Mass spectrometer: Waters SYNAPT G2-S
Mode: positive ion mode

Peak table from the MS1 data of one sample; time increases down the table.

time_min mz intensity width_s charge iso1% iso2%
0.24 130.050 2.8e2 24 - - -
0.29 116.951 4.9e2 21 - - -
0.32 177.966 1.9e2 16 - - -
0.40 273.889 2.1e2 13 - - -
0.62 142.948 1.7e3 17 - - -
0.70 248.916 1.3e3 22 - - -
0.76 251.100 1.9e3 20 - - -
0.76 115.087 1.4e3 20 - - -
0.76 171.150 1.1e3 24 - - -
0.76 241.031 6.9e2 20 - - -
0.84 356.949 2.2e3 17 - - -
0.84 372.923 1.7e3 13 - - -
0.84 132.065 1.7e3 20 - - -
0.84 308.085 9.0e2 20 - - -
0.90 341.047 1.6e3 28 - - -
0.90 124.050 1.4e3 20 - - -
0.90 284.074 1.1e3 15 - - -
0.90 253.079 8.1e2 28 - - -
0.90 491.085 7.1e2 15 - - -
0.98 224.066 2.2e3 15 - - -
0.98 250.038 2.2e3 15 - - -
0.98 149.046 2.0e3 20 - - -
0.98 136.014 2.0e3 15 - - -
0.98 112.039 2.0e3 20 - - -
0.98 110.060 1.9e3 28 - - -
0.98 186.021 1.9e3 15 - - -
0.98 328.950 1.8e3 15 - - -
0.98 224.053 1.5e3 16 - - -
0.98 297.107 1.4e3 20 - - -
0.98 229.096 1.2e3 16 - - -
0.98 230.981 1.0e3 16 - - -
0.98 150.019 8.0e2 15 - - -
0.98 173.961 7.2e2 16 - - -
0.98 261.988 6.9e2 20 - - -
0.98 124.040 6.8e2 15 - - -
0.98 186.991 6.4e2 20 - - -
0.98 188.129 4.6e2 20 - - -
1.04 150.055 2.2e3 20 - - -
1.04 353.084 2.0e3 20 - - -
1.04 185.103 2.0e3 20 - - -
1.04 245.150 1.9e3 15 - - -
1.04 197.005 1.9e3 16 - - -
1.04 152.071 1.8e3 25 - - -
1.04 349.139 1.8e3 20 - - -
1.04 364.062 1.5e3 15 - - -
1.04 245.097 1.5e3 20 - - -
1.04 159.076 1.4e3 12 - - -
1.04 350.123 1.3e3 16 - - -
1.04 354.129 1.3e3 23 - - -
1.04 170.081 1.1e3 23 - - -
1.04 227.103 1.0e3 23 - - -
1.04 222.074 9.4e2 20 - - -
1.04 332.112 9.1e2 16 - - -
1.04 124.991 9.0e2 20 - - -
1.04 295.087 8.5e2 23 - - -
1.04 183.077 5.7e2 36 - - -
1.04 205.098 5.4e2 23 - - -
1.04 413.265 4.0e2 48 - - -
1.10 100.076 2.2e3 15 - - -
1.10 127.039 2.1e3 25 - - -
1.10 230.081 1.7e3 16 - - -
1.10 137.060 1.5e3 25 - - -
1.10 275.124 1.5e3 15 - - -
1.10 194.044 1.4e3 20 - - -
1.10 298.056 1.4e3 28 - - -
1.10 143.034 1.3e3 15 - - -
1.10 195.111 1.0e3 15 - - -
1.10 238.093 8.1e2 15 - - -
1.10 313.082 7.6e2 20 - - -
1.10 405.104 7.6e2 16 - - -
1.10 283.044 6.5e2 33 - - -
1.10 148.061 5.9e2 20 - - -
1.10 410.048 5.0e2 24 - - -
1.17 199.021 2.0e3 20 - - -
1.17 325.053 1.9e3 28 - - -
1.17 230.139 1.8e3 16 - - -
1.17 184.097 1.8e3 20 - - -
1.17 213.123 1.8e3 20 - - -
1.17 303.069 1.6e3 20 - - -
1.17 245.063 1.6e3 20 - - -
1.17 442.106 1.3e3 16 - - -
1.17 163.087 1.2e3 20 - - -
1.17 188.092 1.2e3 20 - - -
1.17 288.119 1.2e3 13 - - -
1.17 199.082 1.1e3 40 - - -
1.17 280.093 1.0e3 33 - - -
1.23 299.068 1.9e3 16 - - -
1.23 185.068 1.5e3 20 - - -
1.23 142.123 1.4e3 12 - - -
1.23 288.144 1.2e3 21 - - -
1.23 194.117 1.1e3 16 - - -
1.23 267.077 1.0e3 24 - - -
1.23 389.045 5.7e2 16 - - -
1.23 125.060 4.8e2 23 - - -
1.23 197.057 4.5e2 16 - - -
1.31 136.062 2.1e3 20 - - -
1.31 229.032 2.0e3 36 - - -
1.31 406.097 7.4e2 31 - - -
1.31 169.049 6.7e2 28 - - -
1.31 123.055 4.5e2 24 - - -
1.31 200.056 4.3e2 16 - - -
1.31 309.082 3.8e2 20 - - -
1.31 126.972 3.3e2 20 - - -
1.31 153.912 3.1e2 20 - - -
1.37 185.092 1.9e3 20 - - -
1.37 136.931 1.9e3 48 - - -
1.37 185.042 1.7e3 28 - - -
1.37 243.085 1.7e3 24 - - -
1.37 149.022 1.4e3 31 - - -
1.37 283.080 1.3e3 24 - - -
1.37 273.059 9.4e2 36 - - -
1.37 104.071 7.4e2 16 - - -
1.37 172.040 6.8e2 36 - - -
1.37 143.002 5.3e2 36 - - -
1.45 148.040 1.5e3 49 - - -
1.45 195.912 6.9e2 33 - - -
1.45 276.180 5.1e2 24 - - -
1.45 301.055 4.0e2 33 - - -
1.50 379.086 1.9e3 36 1 22 -
1.50 199.059 1.8e3 28 - - -
1.50 167.032 1.7e3 12 - - -
1.50 365.045 1.4e3 12 - - -
1.50 243.044 1.2e3 28 - - -
1.50 251.136 1.2e3 28 - - -
1.50 140.082 1.2e3 15 - - -
1.50 113.964 9.3e2 48 - - -
1.50 157.097 9.2e2 25 - - -
1.50 137.988 8.1e2 43 - - -
1.50 300.052 7.6e2 20 - - -
1.50 359.037 6.1e2 23 - - -
1.50 269.057 4.5e2 15 - - -
1.56 279.094 1.7e3 53 - - -
1.56 287.098 7.1e2 16 - - -
1.56 140.035 5.6e2 48 - - -
1.56 159.957 5.0e2 28 - - -
1.64 126.029 2.1e3 16 - - -
1.64 150.030 1.8e3 12 - - -
1.70 226.069 2.2e3 17 - - -
1.70 156.065 2.1e3 13 - - -
1.78 140.070 2.2e3 32 - - -
1.78 193.098 2.1e3 34 - - -
1.78 156.102 2.1e3 33 - - -
1.78 384.187 1.9e3 20 - - -
1.84 152.071 2.1e3 37 - - -
1.84 302.067 1.6e3 17 - - -
1.84 288.089 1.5e3 29 - - -
1.84 301.119 1.4e3 37 - - -
1.92 206.118 1.8e3 21 - - -
1.92 241.119 1.7e3 32 - - -
1.92 413.103 1.3e3 29 - - -
1.98 280.117 2.1e3 34 - - -
1.98 292.118 1.6e3 24 - - -
2.04 123.080 2.2e3 16 - - -
2.04 249.123 2.1e3 25 - - -
2.04 210.076 2.1e3 25 - - -
2.04 264.124 2.0e3 32 - - -
2.04 182.117 1.9e3 37 - - -
2.04 232.097 1.9e3 25 - - -
2.04 239.139 1.6e3 41 - - -
2.04 246.112 1.5e3 44 - - -
2.04 415.121 1.4e3 24 - - -
2.04 290.102 9.9e2 37 - - -
2.12 357.115 2.0e3 37 - - -
2.12 240.086 1.9e3 41 - - -
2.12 443.189 1.4e3 49 - - -
2.18 211.095 2.1e3 25 - - -
2.18 181.086 1.8e3 44 - - -
2.18 141.018 8.0e2 29 - - -
2.32 242.080 2.2e3 24 - - -
2.32 353.156 1.5e3 20 - - -
2.32 313.162 1.3e3 45 - - -
2.40 183.102 2.2e3 49 - - -
2.40 306.135 2.2e3 29 - - -
2.40 367.138 1.9e3 37 - - -
2.40 279.093 1.7e3 89 - - -
2.40 365.120 1.6e3 33 - - -
2.40 290.140 1.4e3 24 - - -
2.40 189.127 1.4e3 52 - - -
2.40 351.142 1.3e3 29 - - -
2.40 293.100 1.3e3 17 - - -
2.40 159.080 1.2e3 54 - - -
2.40 443.155 1.2e3 25 - - -
2.46 441.172 1.8e3 41 - - -
2.46 299.108 1.7e3 25 - - -
2.46 251.089 1.6e3 24 - - -
2.46 179.107 1.6e3 25 - - -
2.46 209.153 1.3e3 37 - - -
2.46 244.099 1.3e3 29 - - -
2.46 331.134 1.2e3 24 - - -
2.46 159.116 1.2e3 45 - - -
2.52 421.146 2.0e3 20 - - -
2.52 277.106 2.0e3 42 - - -
2.52 233.118 1.7e3 33 - - -
2.52 285.131 1.6e3 17 - - -
2.52 305.102 1.3e3 45 - - -
2.52 429.170 1.0e3 37 - - -
2.52 175.076 1.0e3 62 - - -
2.52 215.108 8.1e2 20 - - -
2.60 274.105 2.2e3 40 - - -
2.60 199.146 2.1e3 17 - - -
2.60 121.101 2.0e3 85 - - -
2.60 187.110 1.8e3 33 - - -
2.60 180.102 1.6e3 13 - - -
2.60 235.097 1.6e3 52 - - -
2.60 131.086 1.6e3 94 - - -
2.60 413.179 9.4e2 21 - - -
2.60 471.219 8.7e2 57 - - -
2.66 139.076 2.2e3 53 - - -
2.66 173.132 1.3e3 49 - - -
2.66 103.055 9.3e2 49 - - -
2.66 346.130 8.8e2 29 - - -
2.66 339.178 8.4e2 52 - - -
2.74 238.108 1.6e3 49 - - -
2.74 175.112 1.4e3 69 - - -
2.74 201.164 1.3e3 29 - - -
2.74 147.117 1.3e3 54 - - -
2.74 409.109 1.1e3 25 - - -
2.74 171.117 7.5e2 65 - - -
2.74 233.153 5.6e2 70 - - -
2.79 387.161 1.9e3 20 - - -
2.79 268.120 1.6e3 25 - - -
2.79 301.072 1.1e3 70 - - -
2.79 203.107 1.1e3 70 - - -
2.87 207.138 1.9e3 53 - - -
2.87 489.193 1.8e3 28 - - -
2.87 201.125 1.5e3 32 - - -
2.87 161.133 1.2e3 64 - - -
2.87 237.148 8.5e2 28 - - -
2.87 445.166 8.1e2 61 - - -
2.87 305.115 7.2e2 33 - - -
2.93 175.148 2.2e3 20 - - -
2.93 212.129 1.8e3 20 - - -
2.93 319.131 1.3e3 20 - - -
2.93 396.168 1.3e3 28 - - -
2.93 113.986 1.1e3 20 - - -
2.93 325.161 9.3e2 20 - - -
2.93 451.159 5.7e2 49 - - -
2.93 353.156 4.1e2 28 - - -
2.99 261.073 2.1e3 44 - - -
2.99 453.209 1.9e3 15 - - -
2.99 265.143 1.7e3 37 - - -
2.99 469.167 1.3e3 33 1 39 -
2.99 217.123 1.2e3 77 - - -
2.99 109.102 1.1e3 49 - - -
2.99 307.152 1.0e3 20 - - -
2.99 297.167 8.9e2 32 - - -
2.99 430.148 7.1e2 20 - - -
3.07 323.159 2.1e3 24 - - -
3.07 467.152 9.0e2 32 - - -
3.07 405.112 8.2e2 20 - - -
3.07 453.174 4.6e2 53 - - -
3.13 295.187 1.8e3 33 - - -
3.13 286.107 1.7e3 21 - - -
3.13 268.123 1.7e3 25 - - -
3.13 179.107 1.7e3 25 - - -
3.13 173.096 1.5e3 45 - - -
3.13 306.135 1.0e3 44 - - -
3.13 357.187 6.0e2 36 - - -
3.13 230.083 4.3e2 20 - - -
3.21 348.145 7.8e2 57 - - -
3.21 223.062 6.8e2 25 - - -
3.21 201.956 4.8e2 104 - - -
3.27 293.100 2.2e3 20 - - -
3.27 279.122 2.2e3 20 - - -
3.27 139.075 2.1e3 48 - - -
3.27 275.089 1.2e3 20 - - -
3.27 251.163 1.2e3 45 - - -
3.27 195.101 8.6e2 65 - - -
3.27 115.965 7.8e2 48 - - -
3.27 123.117 6.5e2 68 - - -
3.27 243.064 4.9e2 21 - - -
3.27 153.067 4.4e2 65 - - -
3.27 261.131 4.1e2 48 - - -
3.27 309.082 3.3e2 36 - - -
3.35 229.141 2.1e3 23 - - -
3.35 473.199 2.1e3 32 - - -
3.35 197.129 1.8e3 12 - - -
3.35 259.095 1.7e3 23 - - -
3.35 178.086 1.4e3 28 - - -
3.35 151.039 1.4e3 33 - - -
3.35 463.235 1.2e3 28 - - -
3.35 249.147 1.1e3 45 - - -
3.35 208.944 5.3e2 48 - - -
3.35 102.013 4.3e2 56 - - -
3.40 429.184 1.7e3 36 - - -
3.40 140.068 1.6e3 120 - - -
3.40 159.117 1.6e3 20 - - -
3.40 469.177 1.5e3 36 - - -
3.40 203.070 1.5e3 57 - - -
3.40 353.119 1.5e3 28 - - -
3.40 269.137 1.4e3 20 - - -
3.40 179.064 7.0e2 15 - - -
3.40 114.971 6.7e2 32 - - -
3.40 256.096 3.9e2 52 - - -
3.40 153.021 3.8e2 28 - - -
3.46 125.096 1.9e3 20 - - -
3.46 225.043 1.9e3 15 - - -
3.46 305.135 1.3e3 28 - - -
3.46 314.139 1.2e3 25 - - -
3.46 111.081 9.2e2 28 - - -
3.46 189.164 5.4e2 36 - - -
3.46 269.100 5.2e2 28 - - -
3.46 201.091 2.9e2 28 - - -
3.54 197.117 2.0e3 16 - - -
3.54 354.191 3.8e2 25 - - -
3.54 285.130 3.7e2 32 - - -
3.60 365.121 2.2e3 21 - - -
3.60 191.107 2.2e3 16 - - -
3.60 261.110 1.5e3 16 - - -
3.60 163.112 1.4e3 21 - - -
3.60 167.917 4.7e2 45 - - -
3.60 220.112 4.3e2 28 - - -
3.60 409.141 3.5e2 40 - - -
3.60 245.894 3.4e2 25 - - -
3.60 381.115 3.2e2 23 - - -
3.60 217.087 3.1e2 23 - - -
3.68 307.114 1.9e3 16 - - -
3.68 307.150 1.4e3 23 - - -
3.68 267.157 1.1e3 36 - - -
3.68 514.076 9.8e2 16 - - -
3.68 507.240 7.7e2 21 - - -
3.68 203.107 7.1e2 25 - - -
3.68 273.113 6.5e2 40 - - -
3.68 209.939 5.7e2 45 - - -
3.68 116.975 4.4e2 53 - - -
3.68 192.950 3.7e2 16 - - -
3.74 239.088 5.5e2 45 - - -
3.74 151.922 5.1e2 48 - - -
3.74 317.119 3.9e2 36 - - -
3.81 207.102 2.2e3 36 - - -
3.81 271.151 1.1e3 36 - - -
3.81 353.116 5.7e2 20 - - -
3.81 141.018 5.6e2 28 - - -
3.81 291.156 5.0e2 32 - - -
3.81 304.119 3.8e2 32 - - -
3.87 165.055 1.7e3 33 - - -
3.87 405.117 1.4e3 16 - - -
3.87 213.023 1.1e3 23 - - -
3.87 277.142 9.6e2 76 - - -
3.87 138.055 3.7e2 36 - - -
3.93 331.190 2.1e3 20 - - -
3.93 193.051 1.4e3 28 - - -
3.93 317.135 1.1e3 36 - - -
3.93 136.932 1.0e3 52 - - -
3.93 217.083 8.6e2 32 - - -
3.93 372.144 8.2e2 36 1 32 -
3.93 465.134 7.9e2 28 - - -
3.93 141.070 6.8e2 45 - - -
3.93 191.144 6.4e2 20 - - -
3.93 311.089 4.9e2 36 - - -
3.93 221.157 4.4e2 20 - - -
3.93 165.127 4.3e2 20 - - -
4.01 221.961 2.3e3 21 - - -
4.01 413.265 2.2e3 56 1 35 -
4.01 207.982 2.1e3 21 - - -
4.01 287.087 1.7e3 20 - - -
4.01 231.101 1.5e3 16 - - -
4.01 399.162 1.3e3 28 - - -
4.01 281.070 1.2e3 33 - - -
4.01 177.971 1.1e3 21 - - -
4.01 149.976 1.1e3 16 - - -
4.01 123.044 7.7e2 16 - - -
4.01 192.982 6.6e2 16 - - -
4.07 233.076 2.0e3 16 - - -
4.07 271.943 1.9e3 21 - - -
4.07 326.196 1.8e3 16 - - -
4.07 219.138 1.2e3 28 - - -
4.07 281.137 9.3e2 28 - - -
4.07 339.175 4.0e2 64 - - -
4.15 182.058 1.1e3 36 - - -
4.15 409.146 9.3e2 101 - - -
4.15 275.128 6.3e2 48 - - -
4.21 455.188 6.8e2 100 - - -
4.21 402.285 4.5e2 28 - - -
4.21 281.173 3.0e2 40 - - -
4.28 473.195 2.1e3 20 - - -
4.28 273.168 1.3e3 36 - - -
4.28 413.139 1.1e3 20 - - -
4.28 325.180 7.3e2 25 - - -
4.28 279.157 6.0e2 28 - - -
4.28 220.113 3.8e2 43 - - -
4.34 226.143 2.2e3 20 - - -
4.34 342.087 1.7e3 16 - - -
4.34 249.148 1.5e3 36 - - -
4.40 107.086 2.2e3 32 - - -
4.40 177.128 1.7e3 28 - - -
4.40 301.161 8.7e2 28 - - -
4.40 453.208 7.6e2 32 - - -
4.40 251.095 3.7e2 48 - - -
4.48 147.117 2.3e3 16 - - -
4.48 175.112 1.7e3 16 - - -
4.48 229.081 7.5e2 28 - - -
4.48 486.231 4.4e2 51 - - -
4.48 123.117 4.0e2 28 - - -
4.48 187.112 3.1e2 84 - - -
4.54 221.117 1.6e3 23 - - -
4.54 125.986 1.0e3 274 - - -
4.54 141.128 7.8e2 25 - - -
4.62 235.132 2.3e3 32 - - -
4.62 275.126 2.2e3 25 - - -
